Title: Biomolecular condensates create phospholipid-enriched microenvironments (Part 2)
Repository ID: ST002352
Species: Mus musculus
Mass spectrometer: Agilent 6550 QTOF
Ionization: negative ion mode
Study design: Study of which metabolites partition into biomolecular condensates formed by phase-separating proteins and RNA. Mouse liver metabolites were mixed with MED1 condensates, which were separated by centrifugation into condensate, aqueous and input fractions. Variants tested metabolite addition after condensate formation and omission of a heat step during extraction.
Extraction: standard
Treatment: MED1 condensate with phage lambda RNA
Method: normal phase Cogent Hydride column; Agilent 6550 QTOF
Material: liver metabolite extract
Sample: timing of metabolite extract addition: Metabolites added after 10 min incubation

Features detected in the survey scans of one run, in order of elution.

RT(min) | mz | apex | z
1.80 | 717.020 | 1.1e4 | -
1.80 | 771.026 | 1.1e4 | -
1.80 | 803.029 | 1.0e4 | -
1.80 | 749.021 | 1.0e4 | -
1.82 | 140.984 | 2.4e4 | -
1.82 | 41.002 | 1.6e4 | -
1.82 | 619.018 | 1.4e4 | -
1.82 | 284.267 | 1.3e4 | -
1.82 | 695.024 | 1.3e4 | -
1.82 | 687.020 | 1.3e4 | -
1.82 | 721.022 | 1.3e4 | -
1.82 | 693.022 | 1.3e4 | -
1.82 | 649.018 | 1.2e4 | -
1.82 | 119.035 | 1.2e4 | -
1.82 | 761.025 | 1.1e4 | -
1.82 | 765.026 | 1.1e4 | -
1.82 | 781.025 | 1.1e4 | -
1.83 | 198.993 | 1.6e4 | -
1.83 | 631.018 | 1.3e4 | -
1.83 | 641.018 | 1.3e4 | -
1.83 | 639.021 | 1.3e4 | -
1.83 | 182.989 | 1.2e4 | -
1.83 | 226.002 | 1.2e4 | -
1.83 | 739.026 | 1.2e4 | -
1.83 | 673.021 | 1.1e4 | -
1.83 | 589.243 | 1.1e4 | -
1.83 | 815.030 | 1.0e4 | -
1.83 | 785.027 | 9.8e3 | -
1.85 | 255.018 | 2.0e4 | -
1.85 | 575.018 | 1.4e4 | -
1.85 | 521.012 | 1.2e4 | -
1.85 | 725.024 | 1.2e4 | -
1.85 | 827.031 | 1.2e4 | -
1.85 | 753.024 | 1.1e4 | -
1.87 | 827.214 | 3.5e4 | 1
1.87 | 245.004 | 2.6e4 | -
1.87 | 674.037 | 1.9e4 | -
1.87 | 813.213 | 1.7e4 | -
1.87 | 211.028 | 1.6e4 | -
1.87 | 637.090 | 1.5e4 | -
